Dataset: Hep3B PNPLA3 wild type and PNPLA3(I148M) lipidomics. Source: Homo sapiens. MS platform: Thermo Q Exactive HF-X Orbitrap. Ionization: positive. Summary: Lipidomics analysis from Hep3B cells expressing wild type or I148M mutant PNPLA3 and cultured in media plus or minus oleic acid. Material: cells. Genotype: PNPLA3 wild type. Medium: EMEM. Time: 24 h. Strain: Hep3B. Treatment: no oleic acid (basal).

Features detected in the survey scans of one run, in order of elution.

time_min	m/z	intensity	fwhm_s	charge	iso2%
15.42	804.638	1.1e6	28	-	-
15.46	866.663	1.6e6	42	1	-
15.46	739.572	6.3e5	28	-	-
15.49	946.719	2.8e6	6	1	21
15.49	669.543	2.2e6	9	1	-
15.49	664.588	1.8e6	9	-	-
15.49	1151.813	7.9e5	6	1	42
15.49	1156.770	6.3e5	7	1	49
15.50	642.579	5.7e6	6	1	10
15.50	1265.846	5.6e6	6	1	29
15.50	1134.787	3.8e6	6	1	34
15.50	1282.873	1.3e6	6	1	26
15.50	1287.827	9.0e5	6	1	37
15.50	685.518	7.2e5	10	-	-
15.50	798.637	5.9e5	36	-	-
15.50	1342.894	5.9e5	7	1	30
15.52	620.598	5.9e6	6	1	11
15.52	602.587	5.7e6	6	1	12
15.52	664.635	2.1e6	6	-	-
15.52	772.621	1.5e6	21	-	-
15.52	369.351	1.2e6	10	-	-
15.52	1325.867	1.1e6	7	1	-
15.52	796.668	8.8e5	6	1	-
15.52	658.553	6.9e5	6	1	-
15.53	634.613	1.0e6	6	1	-
15.55	600.570	8.7e5	6	1	-
15.55	892.653	8.2e5	6	1	-
15.56	578.587	4.6e6	7	1	9
15.56	668.617	1.2e6	57	-	-
15.56	605.512	8.7e5	7	1	-
15.56	622.627	6.4e5	6	1	-
15.58	616.564	5.9e6	6	1	9
15.58	933.270	2.4e6	7	1	74
15.58	638.619	1.7e6	8	1	-
15.58	707.491	6.8e5	24	-	-
15.58	341.305	6.3e5	6	-	-
15.59	643.527	4.3e6	7	1	10
15.59	638.572	3.4e6	6	1	-
15.59	659.501	1.2e6	9	1	-
15.59	1028.918	1.0e6	25	-	-
15.59	632.536	8.1e5	7	-	-
15.59	1237.100	6.3e5	6	1	-
15.61	631.527	8.2e5	8	-	-
15.63	271.151	1.0e6	26	-	-
15.66	874.631	1.4e6	8	1	22
15.66	691.611	8.9e5	10	1	-
15.66	1054.707	6.9e5	5	1	-
15.66	1148.803	6.2e5	4	-	-
15.67	669.629	5.1e6	11	1	-
15.67	686.656	4.2e6	11	1	17
15.67	647.459	2.0e6	8	1	-
15.67	713.665	1.8e6	10	1	-
15.67	972.734	1.7e6	5	1	25
15.67	771.637	1.2e6	5	-	-
15.67	730.686	6.4e5	15	-	-
15.67	1110.787	6.2e5	5	1	-
15.69	684.569	2.6e6	6	1	10
15.69	1314.202	2.5e6	5	1	32
15.69	822.636	1.8e6	17	1	-
15.69	610.591	8.6e5	6	1	-
15.69	652.624	7.2e5	12	1	-
15.70	848.652	5.5e6	16	1	-
15.70	649.661	1.9e6	10	1	-
15.70	729.690	8.1e5	9	-	-
15.70	870.624	7.4e5	22	-	-
15.70	608.598	7.1e5	5	1	-
15.70	846.705	5.7e5	5	-	-
15.72	821.650	1.6e6	15	-	-
15.72	1481.274	1.2e6	5	1	41
15.72	671.636	8.3e5	10	-	-
15.73	594.581	5.5e6	5	-	-
15.73	748.621	4.7e6	17	1	12
15.73	577.575	2.5e6	5	1	-
15.73	203.423	6.0e5	14	-	-
15.75	837.672	6.7e6	12	1	-
15.75	903.653	1.5e6	12	1	-
15.75	916.677	1.2e6	14	-	-
15.75	819.694	1.1e6	13	-	-
15.75	795.673	1.0e6	13	1	-
15.75	203.417	9.5e5	14	-	-
15.75	971.640	8.6e5	13	-	-
15.75	446.832	7.1e5	12	-	-
15.75	1645.338	7.1e5	4	1	105
15.75	898.640	6.0e5	8	-	-
15.76	833.159	1.1e6	8	-	-
15.76	821.518	1.1e6	11	-	-
15.76	857.720	9.2e5	13	1	-
15.76	825.173	8.5e5	6	-	-
15.76	1231.516	6.8e5	7	-	-
15.78	852.642	2.1e6	12	1	-
15.78	1626.362	1.5e6	9	1	81
15.78	246.101	1.3e6	309	-	-
15.78	813.568	1.2e6	12	1	-
15.78	813.826	9.0e5	12	-	-
15.78	1242.005	7.3e5	5	2	-
15.78	814.101	7.2e5	7	1	-
15.78	814.804	7.1e5	7	-	-
15.79	426.319	9.5e5	10	2	-
15.81	836.170	1.1e6	9	-	-
15.81	688.587	6.4e5	4	-	-
15.81	813.269	6.4e5	17	1	-
15.82	806.946	2.0e6	6	-	-
15.82	820.507	1.8e6	6	-	-
15.82	939.847	1.4e6	8	1	29
15.82	633.580	1.2e6	7	1	-
15.82	796.583	1.2e6	6	1	-
15.82	897.635	1.1e6	14	-	-
15.82	807.936	1.0e6	6	-	-
15.82	821.527	9.4e5	16	-	-
15.82	826.674	6.8e5	5	1	-
15.84	800.616	4.8e6	12	1	-
15.84	631.527	1.4e6	12	-	-
15.84	626.572	1.2e6	12	1	-
15.84	628.499	1.1e6	299	-	-
15.84	1444.204	6.9e5	9	1	-
15.84	917.682	6.9e5	14	-	-
15.85	644.494	1.0e6	395	-	-
15.85	820.696	5.8e5	18	-	-
15.87	848.615	4.6e6	5	1	-
15.87	668.591	1.8e6	5	1	-
15.87	1355.878	1.1e6	6	1	-
15.87	1144.769	8.5e5	6	1	-
15.87	1251.117	6.5e5	5	1	-
15.87	626.606	5.9e5	5	-	-
15.87	814.123	5.7e5	7	-	-
15.88	1122.787	6.1e6	7	1	22
15.88	664.635	2.9e6	6	-	-
15.88	748.584	2.3e6	7	1	-
15.88	658.551	2.1e6	6	1	-
15.88	652.587	2.0e6	6	1	-
15.88	657.544	1.8e6	6	-	-
15.88	1139.812	1.4e6	5	1	-
15.88	647.616	1.3e6	6	1	-
15.88	629.606	1.1e6	7	-	-
15.88	1262.170	8.4e5	5	1	38
15.88	584.576	8.1e5	5	1	-
15.88	673.518	7.5e5	5	-	-
15.88	1455.257	7.4e5	5	1	-
15.88	353.305	6.7e5	5	-	-
15.88	339.289	5.6e5	7	-	-
15.90	664.588	2.7e6	6	-	-
15.90	669.543	2.2e6	6	1	-
15.90	605.511	1.0e6	6	1	-
15.90	1225.101	8.9e5	3	1	-
15.90	685.517	8.1e5	7	-	-
15.90	1277.134	6.0e5	5	1	-
15.90	696.562	5.7e5	3	-	-
15.90	600.556	5.6e5	6	-	-
15.91	604.601	4.6e6	6	1	10
15.91	690.603	1.4e6	6	-	-
15.91	695.559	7.5e5	6	-	-
15.91	1154.813	6.8e5	5	1	-
15.93	822.624	9.6e5	5	-	-
15.93	1178.813	9.6e5	6	1	-
15.93	214.348	8.7e5	42	-	-
15.96	824.652	4.9e6	17	-	-
15.96	716.619	7.8e5	6	-	-
15.97	819.653	1.0e6	22	1	-
15.99	838.630	2.2e6	28	1	-
15.99	769.659	5.6e5	20	1	-
16.00	825.658	2.5e6	17	1	-
16.00	512.416	1.1e6	307	-	-
16.00	794.167	8.9e5	13	-	-
16.01	818.653	3.6e6	25	-	-
16.01	877.639	1.0e6	13	1	-
16.01	871.622	7.1e5	13	1	-
16.01	876.647	6.4e5	7	-	-
16.03	556.442	1.3e6	304	-	-
16.03	864.646	1.2e6	20	1	-
16.03	986.885	6.2e5	130	-	-
16.05	839.700	3.2e6	21	1	15
16.05	850.669	2.4e6	21	1	19
16.05	806.606	8.8e5	7	1	-
16.05	945.626	6.1e5	14	1	-
16.05	890.663	6.0e5	15	1	-
16.08	920.636	6.6e5	13	1	-
16.09	812.615	1.4e6	21	1	-
16.10	791.635	6.0e6	19	1	5
16.10	615.580	1.1e6	12	-	-
16.12	794.173	7.1e5	6	-	-
16.12	781.244	6.6e5	11	-	-
16.13	1356.909	3.5e6	6	1	31
16.15	1339.882	5.8e6	6	1	38
16.15	593.598	5.3e6	10	1	11
16.15	892.679	3.6e6	18	1	20
16.15	1361.864	2.4e6	5	1	32
16.15	678.650	2.1e6	6	1	-
16.15	960.735	1.0e6	6	1	-
16.15	672.568	8.2e5	5	1	-
16.15	829.706	7.3e5	10	-	-
16.16	794.606	7.4e5	5	1	-
16.18	810.683	5.6e6	5	1	22
16.18	846.597	7.1e5	5	1	-
16.19	1152.798	4.2e6	6	1	29
16.19	832.663	3.2e6	7	1	23
16.19	792.672	1.7e6	7	-	-
16.19	793.674	1.6e6	15	1	-
16.19	630.618	8.1e5	6	1	-
16.19	716.620	7.0e5	5	-	-
16.22	1162.819	1.7e6	6	1	29
16.22	690.603	1.1e6	4	1	18
16.22	695.558	7.8e5	5	1	-
16.24	794.641	6.1e5	28	-	-
16.27	669.543	1.4e6	5	1	-
16.27	664.587	9.0e5	5	-	-
16.31	766.655	2.0e6	13	1	26
16.31	786.684	6.8e5	5	-	-
16.33	771.609	1.1e6	12	1	-
16.33	682.611	1.0e6	4	-	-
16.33	824.697	8.5e5	6	1	-
16.33	897.638	6.4e5	13	1	-
16.34	590.587	3.5e6	10	1	13
16.34	630.579	3.1e6	8	1	10
16.34	608.597	2.9e6	11	1	12
16.34	868.678	1.7e6	37	1	-
16.34	740.640	1.2e6	12	1	-
16.34	745.599	1.0e6	12	-	-
16.34	660.629	8.5e5	6	1	-
16.34	652.634	7.7e5	8	1	-
16.34	642.619	7.4e5	5	1	-
16.36	980.278	6.9e6	5	1	86
16.36	800.616	1.4e6	9	1	-
16.36	1008.289	8.7e5	6	1	57
16.36	867.666	7.8e5	20	-	-
16.37	1007.288	8.6e5	5	-	-
16.39	612.569	6.1e5	4	-	-
16.40	572.576	9.8e5	5	1	-
16.42	990.744	1.2e6	8	1	17
16.42	716.619	1.1e6	6	-	-
16.42	721.575	7.0e5	4	1	-
16.43	939.848	4.3e6	7	1	23
16.43	866.663	1.5e6	20	-	-
16.43	852.642	9.4e5	7	-	-
16.43	896.638	7.1e5	18	-	-
16.45	662.520	2.1e6	5	-	-
16.45	846.622	1.7e6	17	1	19
16.45	647.549	1.4e6	6	1	-
16.45	956.874	9.4e5	7	1	-
16.45	1177.829	6.6e5	5	1	-
16.46	1153.829	6.8e6	6	1	29
16.46	1294.111	4.0e6	5	1	41
16.46	919.880	6.5e5	10	1	-
16.48	367.320	5.9e6	7	1	-
16.48	1158.785	4.3e6	6	1	27
16.48	632.634	1.9e6	6	1	12
16.48	1118.792	1.6e6	6	1	29
16.48	693.615	6.1e5	7	-	-
16.48	650.642	5.6e5	7	-	-
16.49	687.533	4.3e6	6	1	13
16.49	631.565	3.5e6	6	1	12
16.49	1320.126	2.0e6	4	1	39
16.49	832.622	1.4e6	7	1	-
16.49	649.578	6.3e5	5	-	-
16.51	1268.096	4.4e6	12	1	39
16.51	670.608	8.7e5	5	1	-
16.51	512.301	6.0e5	15	-	-
16.52	648.628	2.4e6	5	1	-
16.52	630.618	1.9e6	5	1	-
16.52	1263.141	8.8e5	7	1	-
16.54	579.534	7.5e6	5	1	9
16.54	313.273	6.6e6	5	1	-
16.54	790.687	5.9e6	13	1	5
16.54	635.501	4.3e6	6	1	13
16.54	780.671	3.7e6	6	1	16
16.54	1211.109	2.4e6	4	1	23
16.54	820.662	2.3e6	8	1	15
16.54	1232.039	8.3e5	4	1	37
16.54	1253.134	8.0e5	4	1	-
16.54	1001.905	6.9e5	31	-	-
16.55	1242.081	6.8e6	5	1	40
16.55	339.289	6.1e6	9	1	-
16.55	830.707	3.7e6	5	1	14
16.55	274.274	2.9e6	177	-	-
16.55	656.595	2.7e6	6	-	-
16.55	1237.125	1.7e6	5	1	41
16.55	854.707	1.0e6	5	1	-
16.55	678.650	8.5e5	5	-	-
16.55	668.655	8.0e5	4	-	-
16.55	1258.055	7.4e5	5	1	36
16.55	623.561	7.1e5	5	1	-
16.55	678.603	6.3e5	4	1	-
16.56	605.550	6.0e6	6	1	10
16.56	661.516	4.8e6	5	-	-
16.56	723.510	7.4e5	24	1	-
16.56	1293.878	7.1e5	5	1	48
16.56	1279.148	5.7e5	4	1	-
16.58	663.519	7.0e5	5	-	-
16.58	965.863	6.7e5	11	1	-
16.61	826.630	8.7e5	8	1	21
16.63	758.606	1.3e6	9	1	-
16.64	692.618	7.5e5	6	1	-
16.66	602.584	8.1e5	5	-	-
16.67	580.603	4.3e6	5	1	10
16.69	850.630	1.2e6	6	1	-
16.69	684.650	8.2e5	6	-	-
16.69	856.678	7.9e5	19	-	-
16.69	830.662	7.9e5	33	-	-
16.70	686.585	4.5e6	6	1	14
16.70	706.682	5.8e5	5	-	-
16.72	1318.233	6.2e6	5	1	48
16.72	974.750	4.8e6	5	1	23
16.72	612.608	2.7e6	5	1	11
16.72	1296.251	2.0e6	5	1	45
16.72	264.268	1.1e6	5	-	-
16.72	676.671	8.5e5	5	1	-
16.72	654.612	6.9e5	7	1	-
16.73	996.732	7.5e5	7	1	-
16.73	654.641	7.3e5	6	1	-
16.73	826.669	6.9e5	39	-	-
16.76	808.621	2.8e6	6	1	-
16.76	1011.917	2.4e6	7	1	-
16.76	989.862	1.7e6	7	1	28
16.76	838.631	1.7e6	6	1	25
16.78	947.911	3.7e6	7	1	23
16.78	829.697	2.4e6	6	1	23
16.78	851.674	1.2e6	25	-	-
16.78	986.915	6.6e5	5	-	-
16.79	823.666	3.4e6	15	1	-
16.79	810.682	1.6e6	5	1	21
16.82	760.622	8.7e5	7	1	-
16.82	747.665	6.9e5	41	-	-
16.85	838.712	3.8e6	5	1	13
16.85	860.694	9.8e5	6	1	-
16.85	820.703	9.4e5	6	1	-
16.87	628.599	2.0e6	6	1	-
16.87	650.657	1.5e6	5	1	-
16.87	264.268	7.4e5	5	-	-
16.87	634.613	6.9e5	6	1	-
16.88	666.652	6.1e6	7	1	10
16.88	660.569	2.3e6	5	1	14
16.88	1266.202	1.9e6	5	1	38
16.88	586.592	1.4e6	5	1	-
16.91	723.602	4.5e6	172	-	-
16.91	1027.911	1.2e6	43	-	-
16.91	674.645	1.2e6	6	1	-
16.91	656.634	9.9e5	6	1	-
16.91	696.626	8.2e5	6	1	-
16.91	1102.804	7.0e5	11	-	-
16.91	697.662	6.9e5	6	1	-
16.91	714.689	6.3e5	7	1	-
16.91	1076.789	6.1e5	10	1	28
16.93	892.680	7.9e5	19	1	-
16.95	729.660	2.6e6	186	-	-
16.96	745.656	6.2e6	151	-	-
16.96	1054.297	3.3e6	6	1	98
16.96	828.648	1.9e6	9	1	-
16.96	1081.308	6.2e5	4	1	78
16.98	1028.917	9.3e5	51	-	-
16.98	800.650	8.4e5	16	-	-
16.99	636.629	1.2e6	6	-	-
16.99	662.644	7.2e5	6	-	-
17.01	799.638	7.2e5	6	-	-
17.04	768.671	1.0e6	6	1	-
17.04	773.621	8.7e5	6	1	23
17.04	751.563	8.0e5	7	1	-
17.05	876.647	3.9e6	6	1	32
17.05	698.609	9.1e5	7	-	-
17.05	703.568	7.8e5	6	1	-
17.05	746.607	5.6e5	6	1	-
17.07	850.658	1.8e6	5	-	-
17.07	684.612	1.5e6	132	-	-
17.07	856.735	7.8e5	4	1	-
17.07	829.711	6.7e5	18	-	-
17.08	614.623	8.2e5	5	1	-
17.10	654.638	1.6e6	5	1	-
17.10	863.698	8.6e5	20	1	-
17.10	780.626	8.3e5	5	1	-
17.10	1482.299	8.1e5	5	1	-
17.10	773.656	7.7e5	5	-	-
17.10	1460.319	6.0e5	4	1	-
17.12	1318.233	4.1e6	4	1	44
17.12	686.585	2.9e6	5	1	16
17.12	612.608	1.9e6	5	1	-
17.12	1296.251	1.1e6	4	1	47
17.12	262.253	8.3e5	5	-	-
17.12	649.657	5.8e5	8	-	-
17.13	802.632	3.4e6	6	1	16
17.13	876.685	1.2e6	26	1	-
17.16	383.331	6.0e5	5	-	-
17.17	217.105	6.4e5	46	-	-
17.22	730.659	1.2e6	38	-	-
17.24	662.645	2.7e6	5	1	13
17.24	684.627	2.5e6	4	-	-
17.24	644.634	2.0e6	5	1	16
17.24	727.564	1.6e6	13	1	13
17.24	706.682	7.7e5	5	1	-
17.24	749.619	6.9e5	13	1	28
17.25	624.628	1.6e6	5	1	-
17.25	646.611	7.6e5	6	1	-
17.25	722.610	7.3e5	14	-	-
17.27	776.653	2.6e6	14	-	-
17.27	866.658	6.1e5	13	1	-
17.27	899.651	5.6e5	15	-	-
17.28	870.694	6.4e6	16	1	16
17.28	918.692	8.1e5	13	-	-
17.28	838.184	8.0e5	9	-	-
17.30	822.549	1.5e6	12	-	-
17.30	808.935	1.4e6	14	-	-
17.30	797.691	1.1e6	12	1	-
17.30	809.924	8.1e5	8	-	-
